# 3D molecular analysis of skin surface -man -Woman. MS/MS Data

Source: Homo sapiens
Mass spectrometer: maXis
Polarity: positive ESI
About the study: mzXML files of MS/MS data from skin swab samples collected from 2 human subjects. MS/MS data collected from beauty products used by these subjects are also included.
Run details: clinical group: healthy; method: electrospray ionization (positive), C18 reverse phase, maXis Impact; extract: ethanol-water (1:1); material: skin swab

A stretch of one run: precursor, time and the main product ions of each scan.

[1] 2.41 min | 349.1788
167.1823[100%];
215.0961[40%];
218.1717[63%];
221.0353[65%];
236.9089[16%];
256.9217[53%];
286.0052[50%];
291.1812[50%];
303.0496[71%];
303.2298[74%];
347.0750[54%]

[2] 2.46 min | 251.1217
81.9236[11%];
119.0795[23%];
161.0081[74%];
173.1319[33%];
185.0184[100%];
197.1067[68%];
209.9637[88%];
244.1649[25%];
249.1846[37%]

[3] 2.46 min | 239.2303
158.1347[100%];
165.9596[49%];
167.0690[96%];
193.0901[45%];
195.1140[72%];
219.2163[77%];
224.0931[79%]

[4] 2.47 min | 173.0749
92.0343[22%];
96.9454[26%];
99.0494[13%];
114.9987[29%];
115.0390[47%];
115.1344[10%];
125.0952[18%];
129.0682[22%];
140.1062[22%];
140.9460[25%];
155.1186[25%];
158.1122[23%];
171.0642[11%];
173.0776[100%]

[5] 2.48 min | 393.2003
109.1062[77%];
113.1317[68%];
149.0237[75%];
149.0594[88%];
167.0370[100%];
201.0067[60%];
233.0710[80%];
265.1169[80%];
283.0811[52%];
283.8316[62%];
311.1577[67%];
312.1731[55%];
317.0974[65%];
334.1250[98%];
334.2887[100%];
359.2176[58%];
370.2086[60%];
374.1670[55%]

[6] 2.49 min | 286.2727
106.8563[84%];
126.9517[66%];
131.0106[85%];
145.1229[85%];
180.9107[68%];
212.1060[77%];
215.2026[84%];
223.9501[79%];
226.9982[71%];
234.9585[73%];
244.9398[82%];
248.2399[73%];
249.1595[69%];
254.0967[100%];
259.1081[89%];
261.0530[68%];
271.1520[69%];
284.2974[69%]

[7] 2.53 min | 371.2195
132.1248[32%];
133.0837[36%];
177.1140[26%];
195.1754[44%];
218.0924[31%];
221.1424[38%];
227.1243[35%];
247.0719[41%];
253.1588[26%];
269.1472[39%];
278.9845[29%];
298.0951[56%];
312.0292[40%];
325.9941[45%];
327.9589[34%];
369.1414[25%];
369.2676[33%];
371.2228[100%]

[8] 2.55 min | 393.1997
136.0793[56%];
149.0237[100%];
215.0552[49%];
261.0724[51%];
296.1945[40%];
307.1932[49%];
316.9559[38%];
333.1364[24%];
341.0983[39%];
347.1676[37%];
352.1691[39%];
354.9757[23%];
355.0020[41%];
377.6785[29%];
377.8835[16%];
378.1234[24%];
391.1946[39%];
391.2418[20%]

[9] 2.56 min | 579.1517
98.9029[100%];
114.1054[74%];
131.9899[70%];
164.0068[53%];
165.9623[86%];
181.0500[89%];
207.9989[93%];
229.9221[63%];
252.1180[58%];
284.9728[75%];
309.0062[81%];
321.1397[96%];
332.0004[100%];
371.6960[65%];
418.1131[91%];
465.0735[53%];
489.1364[56%];
577.1647[84%]

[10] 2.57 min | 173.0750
94.0943[51%];
102.0225[55%];
126.9675[27%];
131.0997[17%];
131.9350[44%];
132.0059[40%];
137.0934[21%];
148.9915[41%];
155.1088[39%];
155.9725[55%];
173.0768[100%]

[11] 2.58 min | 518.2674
139.0881[98%];
186.1219[75%];
199.0562[72%];
228.2203[87%];
233.0833[88%];
272.1296[72%];
306.7608[75%];
365.0689[80%];
369.1986[100%];
394.1364[82%];
409.1883[80%];
451.2593[90%];
469.0950[73%];
471.0841[77%];
481.2328[93%];
500.2819[90%];
512.2825[88%];
515.7883[95%]

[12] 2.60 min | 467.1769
149.0984[63%];
184.0696[72%];
202.0436[55%];
208.9961[60%];
209.0825[74%];
230.9765[69%];
234.9221[58%];
256.2746[54%];
264.0327[92%];
273.0201[62%];
273.1253[68%];
274.8745[66%];
281.1559[54%];
319.8074[51%];
337.0637[88%];
353.1035[65%];
407.0616[100%];
431.1994[58%]

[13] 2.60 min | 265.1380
129.0683[53%];
144.0319[41%];
151.1441[61%];
162.1136[71%];
181.0152[43%];
190.0383[79%];
190.1207[64%];
201.9503[51%];
205.0884[53%];
225.0327[51%];
236.1407[72%];
245.0428[64%];
247.1345[41%];
265.1413[100%]

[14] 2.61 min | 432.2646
81.8805[54%];
164.8362[58%];
167.0280[46%];
177.1139[39%];
208.0822[35%];
265.1689[35%];
266.7820[40%];
267.8330[37%];
303.0912[41%];
309.2127[37%];
321.2219[35%];
325.2004[44%];
387.1744[59%];
391.1396[42%];
414.0781[61%];
415.2520[100%];
416.2427[40%];
430.2411[47%]

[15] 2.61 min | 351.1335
160.1357[100%];
196.0717[83%];
215.0378[85%];
250.9471[57%];
276.8478[66%];
289.0457[66%];
295.1884[57%];
305.0032[77%];
313.3101[89%];
341.6646[98%]

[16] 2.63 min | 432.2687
94.0691[25%];
123.0559[25%];
170.9133[29%];
177.1168[31%];
221.1328[25%];
283.2586[34%];
332.9547[32%];
340.3525[26%];
353.0697[33%];
371.0746[34%];
379.2154[32%];
387.2722[26%];
412.2899[26%];
415.2547[100%];
416.2554[57%];
430.2269[34%];
430.2575[34%];
432.2734[30%]

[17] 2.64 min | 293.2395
98.0596[22%];
113.8759[23%];
140.1133[20%];
142.1268[22%];
151.0780[20%];
160.1346[100%];
161.1092[18%];
161.1373[18%];
162.1186[16%];
174.9777[15%];
187.1386[18%];
191.0712[16%];
223.0636[16%];
235.0531[17%];
248.1334[18%];
250.0817[21%];
291.1227[16%];
293.2437[30%]

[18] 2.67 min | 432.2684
107.1466[31%];
174.1180[26%];
177.1113[32%];
213.1073[25%];
221.1300[29%];
255.0813[29%];
255.1512[26%];
265.1624[30%];
322.8932[23%];
341.1755[23%];
352.1766[26%];
369.9370[29%];
379.1806[29%];
390.2151[25%];
397.2362[33%];
412.1769[29%];
415.2578[100%];
416.2604[30%]

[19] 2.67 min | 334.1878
116.1081[30%];
123.0427[31%];
134.9881[33%];
143.1210[23%];
156.8885[23%];
160.1326[100%];
167.0820[20%];
173.1346[30%];
184.8859[27%];
201.0576[20%];
217.1411[20%];
243.0065[21%];
246.9843[21%];
261.0027[27%];
267.0551[29%];
270.1634[28%];
288.9373[22%];
318.1866[22%]

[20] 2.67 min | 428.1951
177.0874[63%];
184.0750[76%];
237.0713[74%];
265.1559[87%];
292.1226[91%];
295.9548[100%];
307.0328[63%];
311.3194[65%];
355.1065[76%];
367.1748[87%];
371.1246[74%];
383.1437[72%];
385.1798[65%];
390.0146[72%];
407.1339[98%];
423.2235[78%];
426.1025[93%];
426.1436[78%]

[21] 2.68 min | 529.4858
183.1474[44%];
205.0846[36%];
211.0640[58%];
226.7945[59%];
237.1387[42%];
239.8031[41%];
277.0399[49%];
283.1512[36%];
322.0177[43%];
340.0847[38%];
363.1664[35%];
390.8877[44%];
453.3672[48%];
470.3329[44%];
474.0867[45%];
495.0964[40%];
520.5133[53%];
527.1722[100%]

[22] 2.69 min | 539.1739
163.0398[76%];
167.0408[75%];
181.0473[73%];
207.0415[71%];
259.0089[62%];
284.7680[79%];
312.7009[75%];
345.1386[67%];
399.1782[67%];
414.9857[86%];
452.0884[83%];
473.7314[92%];
475.1576[71%];
494.2289[84%];
498.4874[70%];
507.5012[67%];
522.2265[81%];
535.7427[100%]

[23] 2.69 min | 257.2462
93.0740[33%];
135.1199[44%];
157.9897[28%];
167.0022[50%];
171.1086[41%];
191.9084[45%];
197.9095[31%];
216.0545[34%];
219.0161[42%];
219.1752[46%];
234.9495[38%];
255.1289[20%];
257.2477[100%]

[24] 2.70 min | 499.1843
125.0686[35%];
133.0712[31%];
137.0649[62%];
148.0626[37%];
213.0405[33%];
279.0642[27%];
294.9150[29%];
343.9934[28%];
346.8563[37%];
347.2381[30%];
366.1459[27%];
390.0697[37%];
398.8244[49%];
441.3124[44%];
485.2139[40%];
497.1925[33%];
497.2464[34%];
499.1849[100%]

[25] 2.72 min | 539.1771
193.0903[66%];
213.1073[60%];
223.0399[63%];
258.8905[100%];
271.0966[66%];
274.9274[82%];
305.1493[60%];
323.0722[81%];
335.0062[84%];
343.1934[63%];
372.1107[63%];
388.0757[68%];
442.5006[77%];
453.9396[77%];
460.2409[73%];
480.9842[68%];
499.4812[94%];
507.4833[82%]

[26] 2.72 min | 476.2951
221.1359[26%];
228.1332[25%];
267.1560[33%];
312.1698[27%];
317.1367[33%];
339.9930[40%];
341.0286[26%];
381.1325[35%];
387.2293[37%];
387.9541[34%];
389.1192[43%];
392.1794[28%];
415.2615[28%];
416.1785[35%];
459.2832[100%];
460.2708[63%];
468.7117[40%];
474.1128[33%]

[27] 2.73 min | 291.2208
102.0949[17%];
121.0443[21%];
141.1139[27%];
142.1181[26%];
158.1174[25%];
160.1344[100%];
202.0126[30%];
206.9842[18%];
215.0874[19%];
230.0157[27%];
237.0591[19%];
249.0623[36%];
267.0747[14%];
273.2168[29%];
274.2217[27%];
278.6920[23%];
289.1303[23%];
289.2792[24%]

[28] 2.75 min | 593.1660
177.0583[31%];
181.0580[28%];
189.0547[44%];
242.0922[37%];
245.9252[59%];
271.0572[40%];
286.0388[48%];
317.0162[27%];
347.1639[43%];
424.1165[37%];
425.1377[52%];
444.9991[37%];
446.8608[44%];
547.1156[28%];
590.2621[49%];
591.2730[34%];
591.6215[31%];
593.1744[100%]

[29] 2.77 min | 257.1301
103.0765[49%];
117.0945[54%];
123.1200[45%];
135.1176[53%];
157.1304[55%];
161.9363[42%];
163.1440[45%];
166.1034[66%];
175.1489[37%];
196.0076[45%];
198.9889[44%];
199.0928[100%];
200.0430[52%];
211.0554[36%];
223.0429[58%];
224.0605[61%];
229.0750[34%];
237.2245[42%]

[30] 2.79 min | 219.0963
102.0466[38%];
103.0583[47%];
115.0555[60%];
119.0884[16%];
128.0665[46%];
129.0706[44%];
131.0018[55%];
140.0639[52%];
169.0582[47%];
171.0748[45%];
183.1070[33%];
189.0971[44%];
201.0858[51%];
202.0889[45%];
217.1063[100%]
